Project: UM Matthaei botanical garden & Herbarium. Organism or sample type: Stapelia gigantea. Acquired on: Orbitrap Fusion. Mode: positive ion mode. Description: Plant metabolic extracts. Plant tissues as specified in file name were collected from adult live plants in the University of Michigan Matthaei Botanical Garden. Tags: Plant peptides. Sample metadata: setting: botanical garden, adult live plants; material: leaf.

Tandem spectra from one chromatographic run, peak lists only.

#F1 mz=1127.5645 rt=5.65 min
1127.559  100 | 1109.549  53 | 475.177  13 | 336.207  5 | 336.241  3 | 762.099  3 | 1098.275  3 | 768.505  3 | 401.363  3

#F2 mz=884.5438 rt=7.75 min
884.543  100 | 605.239  35 | 545.218  33 | 606.247  28 | 533.217  17 | 547.234  16 | 607.254  13 | 608.257  9 | 534.224  9 | 548.238  8 | 852.517  7 | 562.257  6 | 574.222  5 | 474.205  4 | 473.198  4 | 517.226  3 | 546.223  3 | 856.545  2 | 530.232  2 | 506.230  2 | 579.261  2 | 594.279  1 | 500.220  1 | 573.215  1 | 593.276  1 | 866.524  1 | 505.224  1 | 580.262  1 | 745.965  1 | 502.234  1 | 590.254  1 | 592.266  1 | 489.227  1 | 575.232  1

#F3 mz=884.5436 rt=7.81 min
884.544  100 | 605.239  32 | 545.218  29 | 606.246  25 | 533.217  15 | 547.234  14 | 607.254  11 | 608.258  9 | 534.224  8 | 548.236  7 | 852.517  6 | 562.257  6 | 574.220  4 | 474.202  3 | 517.224  3 | 530.229  2 | 546.223  2 | 473.194  2 | 594.278  2 | 593.277  2 | 856.555  2 | 573.215  1 | 506.233  1 | 579.256  1 | 519.205  1 | 608.350  1 | 866.518  1 | 502.235  1 | 500.223  1 | 580.259  1 | 520.253  1 | 501.193  1 | 805.595  1

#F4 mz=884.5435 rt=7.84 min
884.544  100 | 605.239  33 | 545.218  31 | 606.246  28 | 533.217  17 | 547.234  17 | 607.253  11 | 534.224  8 | 608.259  7 | 562.258  7 | 852.517  6 | 548.237  5 | 574.221  4 | 474.204  4 | 473.197  3 | 546.224  3 | 517.226  2 | 506.231  2 | 530.229  2 | 573.210  2 | 856.544  2 | 579.263  1 | 594.281  1 | 500.220  1 | 593.276  1 | 590.252  1 | 519.203  1 | 866.513  1 | 747.167  1 | 577.244  1 | 869.519  1 | 547.319  1 | 824.519  1 | 575.230  1 | 580.268  1 | 857.553  1

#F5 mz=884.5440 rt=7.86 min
884.544  100 | 545.218  35 | 605.240  34 | 606.247  27 | 533.218  16 | 547.234  15 | 607.254  10 | 534.225  8 | 852.516  8 | 608.258  7 | 562.257  6 | 548.237  5 | 574.221  4 | 517.223  3 | 474.203  3 | 473.196  3 | 546.224  3 | 530.231  3 | 506.231  2 | 593.273  1 | 856.546  1 | 579.262  1 | 500.219  1 | 594.281  1 | 573.211  1 | 866.529  1 | 577.241  1 | 590.248  1 | 475.213  1 | 592.265  1 | 529.222  1 | 505.221  1 | 580.256  1 | 608.350  1 | 609.267  1 | 502.242  1

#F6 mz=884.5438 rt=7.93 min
884.544  100 | 605.239  33 | 545.218  30 | 606.246  25 | 533.218  15 | 547.234  14 | 607.254  10 | 852.518  7 | 534.225  7 | 562.257  7 | 608.259  6 | 548.236  4 | 574.220  3 | 474.203  3 | 473.198  3 | 517.224  3 | 546.224  3 | 530.232  3 | 506.232  2 | 594.283  2 | 573.211  1 | 593.273  1 | 856.541  1 | 500.223  1 | 866.533  1 | 824.528  1 | 580.268  1 | 590.253  1 | 519.204  1 | 579.260  1 | 505.227  1

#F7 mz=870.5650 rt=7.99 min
870.564  100 | 592.267  26 | 591.260  11 | 519.239  10 | 531.239  10 | 520.247  9 | 533.254  7 | 593.275  7 | 548.279  5 | 594.278  4 | 838.537  3 | 459.219  3 | 492.251  3 | 460.225  2 | 534.255  2 | 560.240  1 | 516.251  1 | 505.224  1 | 532.245  1 | 531.162  1 | 503.245  1 | 746.007  1 | 184.073  1 | 491.242  1

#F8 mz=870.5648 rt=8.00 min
870.564  100 | 592.267  27 | 591.260  13 | 531.239  12 | 519.239  11 | 520.246  9 | 593.275  8 | 533.255  6 | 548.277  6 | 459.219  4 | 594.279  4 | 492.252  3 | 838.542  3 | 460.226  3 | 534.254  2 | 560.247  2 | 516.253  1 | 532.244  1 | 505.224  1 | 503.243  1 | 531.320  1 | 577.243  1 | 855.545  1

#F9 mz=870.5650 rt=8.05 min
870.564  100 | 592.267  27 | 519.239  12 | 591.261  12 | 531.239  10 | 533.255  8 | 520.247  7 | 593.275  7 | 548.278  6 | 594.276  4 | 459.218  3 | 838.538  3 | 492.251  3 | 460.225  2 | 560.243  2 | 534.258  2 | 516.252  2 | 532.246  1 | 503.243  1 | 505.223  1

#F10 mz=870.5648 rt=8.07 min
870.564  100 | 592.267  24 | 591.260  10 | 531.239  10 | 519.239  10 | 520.246  7 | 593.275  6 | 533.255  6 | 548.278  5 | 594.280  3 | 459.217  3 | 838.539  3 | 460.225  2 | 492.255  2 | 560.243  2 | 516.252  1 | 532.245  1 | 534.258  1 | 577.245  1 | 519.318  1 | 503.243  1 | 505.222  1 | 855.545  1

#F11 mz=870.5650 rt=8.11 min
870.564  100 | 592.267  28 | 531.239  12 | 519.239  11 | 591.260  11 | 520.247  8 | 593.275  7 | 533.255  7 | 548.278  6 | 594.279  4 | 459.218  3 | 492.252  3 | 460.224  3 | 838.537  2 | 560.242  2 | 534.258  2 | 532.245  1 | 516.251  1 | 503.246  1 | 505.224  1 | 491.241  1 | 747.154  1

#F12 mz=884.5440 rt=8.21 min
884.545  100 | 545.218  32 | 605.239  32 | 606.246  26 | 533.217  16 | 547.233  13 | 607.254  10 | 534.224  9 | 608.259  7 | 852.515  7 | 562.257  6 | 548.235  5 | 574.217  3 | 517.223  3 | 474.204  3 | 530.232  3 | 546.223  2 | 473.197  2 | 594.279  2 | 506.231  2 | 573.212  2 | 856.552  2 | 593.274  1 | 579.261  1 | 590.246  1 | 824.520  1 | 500.222  1 | 866.537  1 | 591.240  1 | 577.246  1 | 745.990  1 | 529.225  1 | 501.199  1 | 475.212  1 | 825.526  1 | 743.837  1

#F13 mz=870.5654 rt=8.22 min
870.564  100 | 592.267  28 | 531.239  12 | 519.239  12 | 591.260  10 | 533.253  8 | 593.275  8 | 520.247  7 | 548.277  6 | 594.281  4 | 838.537  3 | 459.218  3 | 492.249  3 | 460.224  2 | 560.242  1 | 534.257  1 | 516.253  1 | 532.246  1 | 505.226  1 | 503.245  1

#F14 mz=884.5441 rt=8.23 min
884.545  100 | 605.239  32 | 545.218  32 | 606.246  25 | 533.217  15 | 547.234  14 | 607.254  11 | 534.224  8 | 608.259  7 | 852.517  7 | 548.236  6 | 562.257  6 | 574.219  5 | 474.205  3 | 546.226  3 | 517.225  3 | 506.232  3 | 473.197  2 | 530.230  2 | 594.277  2 | 593.276  2 | 592.266  2 | 579.263  1 | 573.210  1 | 856.554  1 | 500.220  1 | 866.533  1 | 745.959  1 | 577.244  1 | 607.353  1 | 575.230  1 | 580.255  1 | 590.247  1 | 679.302  1

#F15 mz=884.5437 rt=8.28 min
884.545  100 | 605.239  32 | 545.218  32 | 606.246  29 | 533.217  17 | 547.233  15 | 607.254  12 | 534.224  9 | 852.519  7 | 608.256  7 | 562.257  6 | 548.236  5 | 574.219  4 | 474.203  3 | 517.225  3 | 594.279  3 | 530.233  3 | 506.231  3 | 473.197  3 | 593.277  2 | 856.550  2 | 546.224  2 | 573.218  2 | 579.261  1 | 475.212  1 | 590.248  1 | 580.264  1 | 866.527  1 | 500.216  1 | 592.269  1 | 529.224  1 | 577.246  1 | 609.264  1 | 501.196  1 | 578.249  1

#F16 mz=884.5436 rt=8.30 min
884.545  100 | 605.239  32 | 545.218  31 | 606.246  26 | 533.217  14 | 547.234  13 | 607.255  10 | 534.225  9 | 608.258  8 | 852.518  7 | 562.257  6 | 548.237  5 | 574.219  4 | 474.202  3 | 594.282  3 | 517.221  3 | 593.274  3 | 473.196  2 | 530.231  2 | 546.224  2 | 506.228  2 | 856.549  2 | 573.214  2 | 579.263  2 | 866.536  1 | 500.222  1 | 590.254  1 | 869.520  1 | 825.537  1 | 592.276  1 | 501.192  1 | 529.226  1 | 580.262  1 | 748.228  1 | 857.552  1 | 824.526  1

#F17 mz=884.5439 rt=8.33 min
884.545  100 | 605.240  32 | 545.218  31 | 606.246  27 | 533.217  16 | 547.234  13 | 607.254  11 | 534.224  9 | 608.258  7 | 852.517  7 | 562.257  6 | 548.237  5 | 574.219  5 | 473.195  4 | 474.204  3 | 517.223  3 | 506.232  3 | 594.281  2 | 530.232  2 | 546.226  2 | 593.273  2 | 856.544  2 | 579.257  1 | 500.219  1 | 573.218  1 | 590.252  1 | 577.244  1 | 501.194  1 | 502.239  1 | 580.266  1 | 745.910  1 | 783.525  1 | 824.519  1 | 519.209  1 | 805.603  1 | 550.546  1

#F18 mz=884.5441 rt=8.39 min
884.545  100 | 605.240  32 | 545.218  30 | 606.246  26 | 533.217  14 | 547.233  13 | 607.254  11 | 534.225  8 | 562.258  7 | 608.258  7 | 852.518  7 | 548.236  5 | 473.197  4 | 574.223  3 | 474.206  3 | 517.221  3 | 530.232  3 | 546.224  3 | 594.281  2 | 506.231  2 | 856.542  2 | 593.276  1 | 573.213  1 | 500.220  1 | 475.211  1 | 866.536  1 | 502.236  1 | 590.252  1 | 580.261  1 | 505.222  1 | 745.936  1 | 592.265  1 | 501.193  1 | 410.993  1

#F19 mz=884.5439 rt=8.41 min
884.545  100 | 545.219  36 | 605.239  35 | 606.246  27 | 547.234  17 | 533.217  17 | 607.254  14 | 608.258  11 | 534.225  9 | 548.239  8 | 852.524  7 | 562.255  6 | 474.204  4 | 574.218  3 | 517.223  3 | 473.198  3 | 546.224  2 | 506.233  2 | 530.233  2 | 856.546  2 | 594.278  2 | 593.274  2 | 579.260  1 | 573.211  1 | 500.221  1 | 866.529  1 | 609.262  1 | 824.530  1 | 294.075  1

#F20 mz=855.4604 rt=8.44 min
855.459  100 | 599.219  79 | 577.235  78 | 282.979  31 | 300.989  22 | 595.246  21 | 313.274  16 | 335.258  12 | 617.231  12 | 317.178  10 | 264.968  7 | 618.261  6 | 341.022  4 | 335.190  4 | 359.033  3 | 240.969  3 | 95.086  3 | 201.007  3 | 373.207  3 | 543.197  2 | 331.216  2 | 313.206  2 | 246.960  2 | 258.981  2 | 283.012  2 | 521.213  2 | 573.490  2 | 301.021  2 | 637.296  2 | 305.996  2 | 81.070  2 | 324.004  1 | 189.147  1 | 219.149  1 | 67.055  1 | 116.987  1

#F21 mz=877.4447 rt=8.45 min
599.220  100 | 877.441  56 | 335.257  20 | 282.980  16 | 317.179  12 | 300.990  12 | 617.226  7 | 746.961  6 | 264.970  6 | 341.019  5 | 201.007  5

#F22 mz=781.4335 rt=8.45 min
781.432  100 | 317.179  19 | 471.181  18 | 335.257  11 | 311.257  10 | 184.074  9 | 725.406  8 | 335.190  8 | 453.174  7 | 527.210  7 | 373.204  7 | 447.181  6 | 545.217  6 | 467.186  3 | 503.209  3 | 465.186  2 | 411.161  2 | 489.186  2 | 185.076  2 | 391.215  2 | 228.979  1 | 358.205  1 | 184.087  1 | 143.975  1 | 116.147  1 | 110.952  1

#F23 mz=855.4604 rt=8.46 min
855.458  100 | 599.219  80 | 577.238  74 | 282.980  25 | 300.989  20 | 595.244  17 | 617.228  16 | 335.259  14 | 313.272  11 | 283.019  9 | 341.022  9 | 674.087  8 | 317.180  8 | 77.110  7 | 304.102  7 | 180.892  7 | 104.900  6 | 149.952  6

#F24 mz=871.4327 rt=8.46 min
333.151  100 | 313.274  61 | 372.987  55 | 593.279  49 | 611.218  43 | 335.258  38 | 633.204  28 | 592.270  24 | 533.255  23 | 354.978  22 | 298.951  20 | 615.191  19 | 407.188  15 | 198.968  9 | 336.246  9 | 336.968  8 | 593.201  7 | 385.203  7 | 321.268  7 | 745.963  7 | 742.179  6 | 336.280  6 | 82.877  6 | 262.931  6 | 317.178  6 | 485.897  6 | 502.660  6 | 280.942  6 | 103.907  5
